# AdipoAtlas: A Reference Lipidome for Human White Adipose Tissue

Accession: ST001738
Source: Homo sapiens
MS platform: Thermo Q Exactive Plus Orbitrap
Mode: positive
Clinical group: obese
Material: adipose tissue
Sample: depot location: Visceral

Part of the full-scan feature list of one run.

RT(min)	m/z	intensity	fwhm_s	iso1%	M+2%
6.39	912.571	5.9e6	6	61	-
6.39	996.589	3.7e6	5	51	20
6.40	914.586	1.2e7	6	48	16
6.40	180.979	3.2e6	10	-	-
6.41	832.583	4.5e7	7	48	10
6.41	830.568	1.9e7	7	59	-
6.41	910.555	3.2e6	6	58	-
6.42	810.601	4.3e7	7	52	14
6.42	828.552	1.2e7	6	53	-
6.43	198.185	4.3e6	9	-	-
6.44	158.027	2.7e6	5	-	-
6.44	836.617	2.8e6	10	54	-
6.46	818.567	4.5e6	5	74	-
6.47	782.570	1.2e8	6	49	-
6.47	804.552	7.8e7	5	47	5
6.47	768.591	1.5e7	12	50	-
6.47	886.555	1.3e7	5	50	-
6.47	794.606	1.1e7	6	51	15
6.47	790.573	9.5e6	6	45	-
6.47	792.590	6.8e6	7	50	-
6.47	816.588	5.7e6	6	50	-
6.47	805.053	4.9e6	4	24	-
6.47	215.094	3.1e6	2	-	-
6.48	770.607	8.3e6	7	56	-
6.50	198.185	5.1e6	5	-	-
6.50	158.027	2.9e6	3	-	-
6.51	802.536	5.7e6	6	54	-
6.51	834.599	5.5e6	7	63	-
6.51	157.975	3.9e6	5	-	-
6.51	284.973	3.6e6	8	9	8
6.51	820.526	3.6e6	6	52	-
6.52	812.617	1.3e7	7	53	-
6.54	200.997	2.9e6	3	-	-
6.55	742.575	5.4e7	6	49	-
6.55	744.592	2.5e7	7	43	11
6.55	764.557	1.9e7	6	47	-
6.55	890.586	3.0e6	7	54	-
6.56	216.086	2.9e6	7	-	-
6.56	814.633	2.7e6	8	-	-
6.57	199.001	7.6e6	19	-	-
6.57	200.997	3.3e6	8	-	-
6.59	784.586	9.8e7	6	48	-
6.59	808.583	5.2e7	7	45	-
6.59	806.568	2.7e7	7	51	-
6.59	824.557	6.1e6	6	49	-
6.59	822.541	3.3e6	6	51	-
6.60	786.601	1.9e8	7	47	-
6.60	740.559	2.9e6	9	-	-
6.62	198.185	5.1e6	10	-	-
6.63	788.617	6.8e7	7	50	13
6.63	716.559	7.3e6	7	-	-
6.63	794.567	2.8e6	6	-	-
6.63	158.027	3.2e6	3	-	-
6.64	157.975	4.6e6	9	-	-
6.66	772.585	5.5e6	8	46	-
6.66	774.602	4.5e6	8	-	-
6.66	796.525	3.4e6	7	54	-
6.66	717.563	3.1e6	8	-	-
6.67	780.551	4.1e7	7	45	-
6.67	763.594	6.6e6	6	14	-
6.67	798.541	3.7e6	7	52	15
6.70	760.585	3.7e8	7	44	11
6.70	758.570	2.8e8	7	47	-
6.70	718.575	9.9e6	10	47	12
6.70	770.606	7.1e6	7	56	-
6.70	772.622	4.9e6	7	50	10
6.71	753.614	1.0e8	6	45	-
6.71	775.594	1.3e7	6	-	-
6.72	198.185	5.5e6	2	-	-
6.72	158.027	3.8e6	6	-	-
6.74	755.620	1.1e7	6	19	-
6.74	199.001	7.1e6	3	-	-
6.74	752.607	6.0e6	6	-	-
6.74	776.598	5.6e6	6	27	5
6.74	744.554	3.7e6	6	54	-
6.75	732.554	1.4e8	5	43	-
6.75	744.590	1.7e7	5	44	-
6.75	754.536	1.6e7	5	46	-
6.75	730.538	1.1e7	6	49	-
6.75	746.570	9.9e6	6	41	-
6.75	690.544	3.3e6	6	39	14
6.76	746.607	1.6e7	6	47	10
6.76	748.586	4.9e6	6	53	12
6.76	762.601	6.5e6	3	77	23
6.77	216.086	3.5e6	9	-	-
6.78	200.997	3.3e6	7	-	-
6.79	734.570	1.4e8	5	44	11
6.79	756.553	2.2e7	11	44	-
6.79	199.001	8.4e6	3	-	-
6.80	720.554	1.1e7	6	48	9
6.80	704.523	5.4e6	5	43	-
6.81	706.539	3.6e7	6	41	10
6.84	720.591	9.3e6	6	50	11
6.84	728.521	4.8e6	7	44	-
6.86	270.155	6.2e6	6	12	2
6.87	214.090	7.0e7	36	-	-
6.88	275.110	8.0e6	6	10	2
6.88	253.128	6.8e6	6	11	1
6.89	199.001	1.0e7	48	-	-
6.89	200.997	4.0e6	6	5	-
6.92	186.996	2.9e6	23	5	-
6.96	198.185	6.3e6	17	-	-
6.99	214.090	7.1e7	7	-	-
7.00	157.975	5.7e6	42	-	-
7.00	180.979	2.8e6	10	-	-
7.07	214.090	7.4e7	6	-	-
7.08	158.013	3.1e6	47	5	-
7.10	198.186	6.4e6	6	-	-
7.18	200.997	4.0e6	27	-	-
7.25	214.090	7.6e7	13	-	-
7.27	181.029	4.8e6	50	-	-
7.32	314.181	1.5e7	6	13	1
7.32	319.137	5.4e6	6	13	2
7.32	297.155	3.8e6	6	12	2
7.36	158.027	4.4e6	27	-	-
7.39	214.090	7.5e7	4	-	-
7.39	157.975	5.2e6	25	-	-
7.45	815.701	3.3e6	8	53	11
7.46	214.090	7.2e7	6	-	-
7.61	199.001	8.1e6	10	-	-
7.61	733.622	3.3e6	7	47	14
7.61	833.651	3.0e6	6	56	-
7.62	835.667	5.3e6	10	-	-
7.64	811.669	2.2e7	8	52	-
7.64	181.029	3.3e6	11	-	-
7.66	426.320	2.7e6	9	53	-
7.68	813.685	6.0e7	10	53	-
7.68	799.669	8.6e6	9	54	-
7.70	158.027	4.2e6	3	-	-
7.72	705.591	1.4e7	7	43	10
7.72	785.654	2.1e7	8	49	-
7.74	158.027	4.3e6	4	-	-
7.77	787.669	4.6e7	9	47	-
7.77	738.647	3.0e7	6	42	10
7.77	815.700	1.4e7	14	56	15
7.77	801.685	1.1e7	10	55	15
7.77	773.654	6.3e6	7	50	-
7.77	809.652	2.7e6	16	55	-
7.78	757.622	1.0e7	6	53	-
7.80	789.676	5.4e6	10	-	-
7.81	759.638	3.6e7	7	46	11
7.82	745.622	3.4e6	6	42	11
7.85	157.975	3.7e6	5	-	-
7.85	214.090	8.1e7	41	-	-
7.85	158.027	4.6e6	8	-	-
7.87	731.607	5.0e7	7	45	11
7.87	729.591	1.4e7	6	45	-
7.87	181.029	3.5e6	8	-	-
7.87	753.589	2.9e6	5	45	10
7.91	717.591	5.9e6	7	-	-
7.91	725.557	1.1e7	8	46	-
7.91	358.207	8.2e6	6	16	2
7.93	371.265	3.7e6	9	45	-
7.94	703.575	2.4e8	7	43	10
7.94	701.560	2.5e7	7	42	4
7.94	184.073	4.9e6	10	7	-
7.94	158.027	4.9e6	4	-	-
7.98	689.560	1.7e7	6	40	9
8.00	426.358	5.9e6	6	26	3
8.00	158.027	4.9e6	8	-	-
8.02	675.544	3.2e7	7	41	9
8.06	181.029	3.7e6	5	-	-
8.09	647.513	5.6e7	6	38	8
8.09	669.495	5.7e6	7	-	-
8.09	181.029	4.4e6	4	-	-
8.10	157.975	4.3e6	19	-	-
8.13	403.361	1.3e7	6	24	3
8.13	400.342	6.7e6	6	25	3
8.15	200.997	3.1e6	27	-	-
8.16	199.001	7.9e6	47	-	-
8.16	544.340	3.6e6	8	28	-
8.20	524.372	8.3e6	6	27	4
8.20	157.975	4.2e6	4	-	-
8.23	529.400	2.0e7	6	26	5
8.23	480.345	1.3e7	6	26	3
8.23	522.356	9.9e6	6	27	4
8.23	551.382	2.9e6	6	26	5
8.28	381.368	8.6e6	6	20	-
8.31	520.340	6.6e6	6	28	4
8.31	216.086	3.8e6	94	-	-
8.32	158.027	4.6e6	19	8	-
8.32	157.975	4.4e6	24	-	-
8.34	496.340	2.3e7	6	27	4
8.34	518.323	2.8e6	5	27	-
8.38	544.340	1.9e7	7	31	-
8.38	181.029	4.8e6	7	-	-
8.38	200.997	3.1e6	6	-	-
8.41	524.372	4.3e7	6	29	4
8.41	546.355	6.9e6	6	28	5
8.43	158.027	4.0e6	2	-	-
8.45	529.400	1.2e8	6	28	4
8.45	522.356	5.7e7	6	28	4
8.45	551.382	1.1e7	7	28	4
8.45	528.394	7.7e6	6	-	-
8.45	402.234	7.4e6	6	18	2
8.48	214.090	8.5e7	20	0	-
8.50	198.186	7.1e6	112	-	-
8.52	520.340	4.1e7	6	28	4
8.52	542.322	4.5e6	6	27	3
8.55	496.340	1.3e8	5	27	4
8.57	518.323	1.4e7	7	26	3
8.57	534.296	3.0e6	7	29	6
8.62	494.325	1.0e7	6	24	-
8.63	482.325	5.6e6	6	26	4
8.63	181.029	4.1e6	9	-	-
8.65	214.090	8.2e7	3	-	-
8.68	157.975	4.2e6	2	-	-
8.69	200.997	2.9e6	9	-	-
8.71	214.090	8.6e7	5	-	-
8.72	157.975	4.2e6	5	-	-
8.79	181.029	5.5e6	49	-	-
8.79	200.997	2.9e6	12	-	-
8.84	214.090	8.0e7	3	-	-
8.90	214.090	8.3e7	7	-	-
8.90	157.975	4.4e6	24	-	-
8.91	446.260	4.2e6	6	19	3
8.93	482.361	3.7e6	6	25	4
8.95	200.997	3.0e6	10	-	-
9.07	214.090	8.3e7	10	-	-
9.07	158.027	5.0e6	39	7	-
9.09	291.236	6.3e6	6	16	1
9.22	158.027	4.6e6	8	-	-
9.23	200.997	2.9e6	9	-	-
9.24	214.090	8.4e7	5	-	-
9.29	214.090	7.5e7	3	-	-
9.29	157.975	4.3e6	13	-	-
9.39	214.090	8.8e7	5	-	-
9.41	158.027	4.9e6	16	-	-
9.49	157.975	4.3e6	6	-	-
9.54	214.090	8.3e7	6	-	-
9.58	181.029	4.9e6	17	-	-
9.58	200.997	3.0e6	23	-	-
9.61	214.090	8.2e7	8	-	-
9.61	216.086	4.0e6	91	-	-
9.69	158.027	4.9e6	17	-	-
9.69	157.975	4.3e6	24	-	-
9.75	214.090	8.1e7	3	-	-
9.79	200.997	2.9e6	14	-	-
9.87	214.090	8.9e7	7	-	-
9.88	235.238	1.5e7	6	13	1
9.89	216.086	3.9e6	57	-	-
9.92	157.975	4.3e6	6	-	-
10.04	181.029	4.5e6	30	-	-
10.08	214.090	8.9e7	8	-	-
10.08	158.027	5.0e6	51	-	-
10.08	157.975	4.4e6	43	-	-
10.10	200.997	2.8e6	31	-	-
10.13	214.090	8.3e7	4	-	-
10.24	214.090	8.2e7	11	-	-
10.47	214.090	8.3e7	9	-	-
10.53	214.090	8.4e7	4	-	-
10.83	157.975	4.3e6	18	-	-
10.83	231.116	4.0e6	343	-	-
10.97	214.090	8.8e7	5	-	-
11.04	157.975	4.1e6	3	-	-
11.09	157.975	4.3e6	8	-	-
11.17	214.090	8.7e7	16	-	-
11.17	216.086	3.8e6	20	-	-
11.18	158.027	5.1e6	40	-	-
11.21	204.123	4.5e6	7	9	1
11.26	181.029	5.8e6	81	-	-
11.30	157.975	4.3e6	7	-	-
11.32	200.997	3.1e6	68	-	-
11.36	158.027	4.9e6	6	-	-
11.44	157.975	4.5e6	16	-	-
11.62	216.086	3.8e6	15	-	-
11.69	158.027	5.0e6	20	-	-
11.69	157.975	3.6e6	5	-	-
11.70	214.090	8.6e7	16	-	-
11.78	214.090	8.0e7	9	-	-
11.80	157.975	6.4e6	6	-	-
11.85	157.975	8.3e6	5	-	-
11.86	198.186	7.7e6	316	-	-
11.86	200.997	5.9e6	22	-	-
11.90	157.975	8.1e6	6	-	-
11.91	214.090	7.6e7	3	-	-
11.96	214.090	7.6e7	7	-	-
11.98	153.114	3.2e6	6	-	-
12.06	157.975	7.4e6	5	-	-
12.08	153.114	3.0e6	9	-	-
12.14	214.090	6.6e7	6	-	-
12.16	157.975	7.7e6	5	-	-
12.25	200.997	5.2e6	9	-	-
12.26	214.090	7.7e7	4	-	-
12.26	157.975	8.0e6	14	-	-
12.38	200.997	5.7e6	19	-	-
12.45	214.090	7.0e7	10	-	-
12.64	200.997	4.9e6	3	-	-
12.67	214.090	7.4e7	5	0	-
12.68	200.997	5.2e6	8	-	-
12.70	157.975	7.3e6	4	-	-
12.76	163.098	3.9e6	91	10	-
12.76	165.114	3.1e6	102	-	-
12.77	214.090	7.3e7	20	-	-
12.81	200.997	5.0e6	10	-	-
12.83	158.027	4.6e6	50	-	-
12.83	153.114	3.9e6	95	-	-
13.13	200.997	5.2e6	13	-	-
13.31	214.090	7.4e7	15	-	-
13.31	158.027	5.0e6	35	-	-
13.38	200.997	5.4e6	22	-	-
13.39	157.975	7.3e6	11	-	-
13.52	151.098	4.5e6	41	-	-
13.58	214.090	7.5e7	26	-	-
13.72	157.975	9.1e6	13	-	-
13.76	159.970	4.0e6	103	-	-
13.78	157.975	1.1e7	3	-	-
13.79	214.090	7.4e7	5	-	-
13.85	157.975	1.3e7	5	-	-
13.87	153.114	3.8e6	6	-	-
13.91	214.090	7.6e7	8	-	-
13.91	158.027	4.7e6	9	-	-
13.94	175.986	4.1e6	18	-	-
13.98	159.970	6.5e6	13	-	-
13.98	157.975	1.6e7	7	-	-
13.98	153.114	2.8e6	3	-	-
14.00	214.090	7.9e7	6	-	-
14.07	157.975	1.9e7	4	-	-
14.08	159.970	7.1e6	8	-	-
14.10	153.114	2.8e6	12	-	-
14.12	175.985	4.8e6	10	-	-
14.14	157.975	2.0e7	4	-	-
14.17	175.985	5.1e6	3	-	-
14.19	157.975	2.0e7	2	-	-
14.24	181.029	3.5e6	48	-	-
14.26	157.975	2.1e7	5	-	-
14.26	159.970	8.1e6	10	-	-
14.26	158.027	4.9e6	13	-	-
14.30	159.970	8.5e6	3	-	-
14.38	153.114	2.7e6	6	-	-
14.39	175.985	5.6e6	7	-	-
14.43	214.090	8.4e7	11	-	-
14.43	157.975	2.2e7	10	-	-
14.43	159.970	8.3e6	7	-	-
14.43	158.027	5.0e6	23	-	-
14.51	175.985	5.7e6	7	-	-
14.55	157.975	2.2e7	12	5	37
14.62	175.985	5.3e6	8	-	-
14.71	153.114	2.9e6	9	-	-
14.75	175.985	5.8e6	19	-	-
14.81	181.029	3.1e6	10	-	-
14.82	153.114	2.7e6	4	-	-
14.86	157.975	1.9e7	3	5	-
14.87	214.090	7.6e7	28	-	-
14.87	158.027	4.6e6	9	-	-
15.00	158.027	4.1e6	6	-	-
